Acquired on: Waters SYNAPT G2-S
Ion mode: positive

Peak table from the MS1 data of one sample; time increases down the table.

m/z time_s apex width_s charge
237.9352 152 3.6e2 35 -
249.1154 157 2.2e3 20 -
672.3637 157 1.3e3 29 -
128.9712 157 2.6e2 25 -
267.1316 160 2.0e3 25 -
414.2731 160 3.6e2 17 -
342.2375 165 1.5e3 17 -
301.0744 165 7.2e2 69 -
216.9334 165 3.3e2 85 -
495.2374 168 1.8e3 17 -
347.2208 168 1.4e3 25 -
405.2227 168 7.1e2 33 -
385.2746 168 4.7e2 60 -
355.0731 168 3.4e2 185 -
394.1781 168 3.1e2 24 -
217.8595 168 2.8e2 50 -
712.4025 168 2.6e2 32 -
156.8901 173 9.7e2 72 -
329.2116 173 6.9e2 25 -
116.9753 173 4.8e2 100 -
249.1099 173 3.6e2 80 -
143.9816 173 3.0e2 28 -
165.9209 173 1.9e2 37 -
414.2685 177 8.0e2 218 -
734.3917 177 7.1e2 12 -
193.0824 177 6.5e2 32 -
213.9226 177 6.4e2 102 -
331.2258 177 5.7e2 65 -
243.8976 177 5.0e2 45 -
381.0785 177 4.3e2 28 -
133.0636 177 4.2e2 20 -
109.9697 177 3.0e2 37 -
478.1066 177 2.4e2 48 -
138.9644 180 6.4e2 94 -
251.9011 180 5.5e2 72 -
303.1783 180 5.0e2 15 -
331.8843 180 2.8e2 33 -
301.1386 180 2.4e2 41 -
416.2265 185 2.2e3 20 -
202.1074 185 1.8e3 25 -
427.2621 185 1.6e3 13 -
123.1174 185 1.1e3 24 -
267.1695 185 4.6e2 17 -
255.8780 185 3.5e2 48 -
178.9099 185 3.3e2 37 -
570.2872 185 2.9e2 53 -
219.8955 185 2.3e2 20 -
271.1155 188 5.3e2 88 -
261.1309 188 4.8e2 53 -
640.8897 188 3.5e2 17 -
230.0969 188 3.1e2 20 -
142.9866 188 2.6e2 48 -
149.9269 193 3.0e2 85 -
152.9232 193 3.0e2 60 -
280.0976 193 2.9e2 32 -
184.8852 197 1.1e3 69 -
347.2035 197 9.1e2 12 -
219.9292 197 7.2e2 121 -
236.1661 197 5.4e2 16 -
102.9549 197 5.3e2 36 -
192.9270 197 4.4e2 113 -
209.9409 202 9.2e2 48 -
193.9171 202 7.4e2 214 -
263.9023 202 3.0e2 65 -
348.8862 202 2.3e2 41 -
275.5680 202 2.2e2 36 -
189.9366 202 2.0e2 48 -
376.2211 205 9.6e2 28 -
135.9923 205 7.1e2 110 -
345.2044 205 5.8e2 16 -
174.1278 205 4.2e2 121 -
127.9797 205 3.8e2 56 -
282.2211 205 3.7e2 146 -
140.9890 205 3.4e2 23 -
130.0082 205 3.0e2 69 -
193.9493 205 2.7e2 23 -
116.9505 205 2.3e2 23 -
271.1523 208 8.6e2 15 -
124.9650 208 5.4e2 23 -
217.8614 208 3.2e2 48 -
144.9924 208 3.2e2 121 -
135.0438 208 3.2e2 28 -
337.1225 208 2.8e2 45 -
199.0919 208 1.9e2 28 -
188.0704 213 1.1e3 25 -
118.0653 213 7.2e2 20 -
381.0824 213 5.9e2 32 -
209.1152 213 4.6e2 20 -
143.9815 217 3.5e2 137 -
185.8855 217 2.9e2 32 -
210.1121 217 2.5e2 60 -
179.9173 222 1.0e3 186 -
197.9155 222 7.7e2 169 -
291.8586 222 5.9e2 105 -
242.8921 222 4.3e2 197 -
391.4939 222 4.2e2 45 -
385.8407 222 3.3e2 45 -
226.9538 222 2.4e2 36 -
119.9579 222 1.7e2 36 -
164.0404 225 1.3e3 12 -
243.1201 225 7.3e2 28 -
251.8978 225 3.6e2 25 -
405.2236 225 3.2e2 28 -
261.1271 225 2.9e2 36 -
136.0627 225 2.7e2 64 -
570.2793 225 2.6e2 33 -
127.9732 225 2.4e2 21 -
216.1375 225 2.4e2 23 -
411.7575 225 2.3e2 32 -
445.8026 225 2.0e2 45 -
253.1393 225 1.9e2 45 -
223.9070 230 9.5e2 213 -
138.9900 230 9.0e2 182 -
138.9636 230 5.5e2 181 -
241.8853 230 5.0e2 33 -
777.9242 230 3.3e2 43 -
308.0859 230 3.2e2 53 -
223.0941 230 2.5e2 25 -
182.9316 230 2.5e2 48 -
613.1646 230 2.0e2 20 -
260.8873 230 1.9e2 33 -
125.9651 230 1.8e2 36 -
111.9687 233 7.3e2 161 -
177.9021 233 6.0e2 48 -
243.8837 233 4.6e2 60 -
174.9386 233 3.0e2 108 -
292.8582 233 2.0e2 25 -
806.9438 237 1.0e3 16 -
308.0922 237 3.5e2 48 -
105.9632 237 3.1e2 60 -
110.0089 237 3.0e2 101 -
288.9207 237 3.0e2 28 -
806.5693 237 3.0e2 36 -
269.1375 237 2.1e2 36 -
126.9718 241 2.4e3 280 -
269.9110 241 1.8e3 52 -
777.4309 241 6.3e2 28 -
215.8909 241 5.6e2 92 -
220.1126 241 5.2e2 122 -
237.9345 241 5.1e2 64 -
262.8575 241 5.1e2 36 -
140.9609 241 3.8e2 56 -
310.9386 241 3.5e2 88 -
110.9611 241 3.5e2 137 -
197.9197 241 2.7e2 33 -
199.9437 241 2.6e2 43 -
203.0524 241 2.4e2 89 -
313.8822 241 2.2e2 25 -
222.9596 245 8.2e2 149 -
197.9092 245 4.6e2 161 -
357.8408 245 4.1e2 80 -
238.9378 245 3.4e2 56 -
149.0240 245 2.7e2 60 -
435.2548 245 2.7e2 28 -
230.0975 245 2.5e2 25 -
179.9378 245 2.0e2 32 -
189.0484 250 1.3e3 21 -
213.9227 250 7.0e2 129 -
213.8895 250 6.6e2 36 -
275.8870 250 4.5e2 101 -
241.8823 250 4.4e2 41 -
296.9067 250 3.3e2 48 -
116.9518 250 3.0e2 32 -
252.8973 250 2.8e2 76 -
273.8559 250 2.5e2 33 -
124.0879 250 2.4e2 36 -
318.8526 250 1.6e2 36 -
209.9473 253 4.8e2 36 -
133.9118 253 4.7e2 61 -
206.9486 253 4.1e2 93 -
149.9548 253 3.5e2 40 -
100.9323 253 3.5e2 141 -
216.9390 253 3.2e2 28 -
253.1458 253 2.2e2 56 -
132.9558 253 1.8e2 53 -
755.1154 258 1.1e3 23 2
215.8885 258 5.7e2 112 -
185.9281 258 4.8e2 80 -
288.8606 258 4.1e2 73 -
140.9902 258 3.7e2 40 -
777.4184 258 3.1e2 40 -
258.8863 258 3.0e2 64 -
211.9266 258 2.6e2 60 -
280.0963 258 2.5e2 88 -
755.3692 261 1.4e3 16 -
307.8610 261 8.5e2 32 -
291.8644 261 4.2e2 45 -
243.8984 261 4.2e2 60 -
116.9714 261 3.0e2 28 -
219.8986 261 2.8e2 128 -
185.8841 261 2.4e2 28 -
213.8843 261 1.6e2 28 -
117.9351 265 1.8e3 251 -
257.1368 265 1.3e3 20 -
150.9147 265 8.4e2 104 -
192.9307 265 6.7e2 121 -
210.9395 265 5.1e2 20 -
193.1309 265 5.0e2 148 -
110.9766 265 2.7e2 96 -
193.9497 265 2.4e2 33 -
